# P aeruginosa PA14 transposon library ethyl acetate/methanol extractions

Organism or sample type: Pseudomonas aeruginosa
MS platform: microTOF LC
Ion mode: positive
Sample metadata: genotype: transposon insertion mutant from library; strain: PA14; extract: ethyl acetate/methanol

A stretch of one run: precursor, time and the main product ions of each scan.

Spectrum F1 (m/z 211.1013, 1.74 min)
m/e: 72.047 83.069 92.048 93.047 138.124 140.048 142.077 168.069 169.075 181.076 182.085 183.094 184.100 185.109 192.076 193.076 196.063 197.071
Rel. Int.: 5 3 5 4 3 4 4 100 7 12 17 33 5 6 4 9 67 31

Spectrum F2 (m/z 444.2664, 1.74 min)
m/e: 140.069 157.099 184.111 185.095 185.164 202.121 203.113 212.104 213.088 215.141 216.146 227.109 230.113 232.123 244.126 264.147 329.180 365.165
Rel. Int.: 54 13 18 27 20 17 9 10 26 100 13 11 89 10 20 9 19 9

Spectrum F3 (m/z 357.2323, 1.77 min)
m/e: 70.067 71.071 86.099 87.102 130.054 147.078 148.076 183.148 184.141 185.173 199.106 226.119 227.105 228.113 244.132 245.134 247.128 251.082
Rel. Int.: 7 3 14 5 16 30 4 4 3 6 3 4 8 9 100 6 3 3

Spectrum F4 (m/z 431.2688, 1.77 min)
m/e: 70.064 86.094 94.870 110.100 117.069 142.128 146.062 147.076 188.073 188.155 192.103 197.135 199.110 207.059 217.120 225.073 234.145 318.165
Rel. Int.: 10 8 5 4 4 8 19 5 38 5 4 7 12 5 100 5 5 5

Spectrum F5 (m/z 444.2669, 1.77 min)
m/e: 140.072 146.063 173.134 184.109 185.095 185.164 202.121 212.104 213.094 214.095 215.139 216.138 227.103 230.116 231.120 244.132 264.137 292.135
Rel. Int.: 23 9 17 21 9 10 10 29 15 9 88 14 10 100 13 30 9 10

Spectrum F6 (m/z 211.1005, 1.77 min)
m/e: 110.073 112.075 141.065 142.047 143.089 144.075 167.067 168.070 169.073 172.070 173.067 181.081 182.082 183.092 184.095 193.076 196.065 197.076
Rel. Int.: 4 5 4 3 5 4 3 100 14 4 4 12 6 39 14 4 37 16

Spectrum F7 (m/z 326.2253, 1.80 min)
m/e: 70.066 84.083 86.096 96.084 116.071 120.878 124.109 155.048 172.045 183.150 186.073 187.039 190.041 211.158 213.125 214.127 220.115 231.046
Rel. Int.: 15 4 10 4 15 6 5 5 9 10 4 4 4 4 100 19 6 4

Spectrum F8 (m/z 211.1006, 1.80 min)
m/e: 70.067 78.042 102.970 110.072 118.050 140.053 156.076 162.103 167.058 168.069 169.075 179.063 182.085 183.092 185.092 194.078 196.064 197.065
Rel. Int.: 5 4 3 4 9 4 10 4 3 100 23 5 6 70 4 4 59 14

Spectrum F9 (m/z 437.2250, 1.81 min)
m/e: 70.067 110.100 119.049 136.081 137.079 140.003 146.063 155.080 180.079 185.095 188.077 203.102 206.113 207.115 211.149 212.110 230.108 262.149
Rel. Int.: 17 8 8 80 24 6 7 7 6 7 14 100 7 30 13 7 8 6

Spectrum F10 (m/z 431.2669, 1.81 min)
m/e: 87.055 132.094 146.055 147.076 157.097 188.071 199.109 201.061 203.106 205.096 207.057 217.116 218.124 219.090 225.068 230.098 244.131 395.210
Rel. Int.: 10 9 21 19 12 100 11 10 12 24 20 19 10 9 21 9 20 9

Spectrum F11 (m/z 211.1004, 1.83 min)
m/e: 93.048 94.065 115.043 128.060 140.052 154.073 155.072 167.058 168.069 169.071 181.077 182.086 183.094 184.098 193.075 195.060 196.065 197.069
Rel. Int.: 2 2 2 3 2 6 2 4 100 19 3 11 59 12 2 3 76 15

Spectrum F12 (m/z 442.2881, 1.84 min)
m/e: 70.066 86.097 130.051 147.076 169.134 185.167 188.073 197.129 212.104 213.093 214.091 227.107 229.161 230.115 231.121 244.128 245.127
Rel. Int.: 5 6 3 6 2 8 3 4 4 18 4 2 3 100 7 10 2
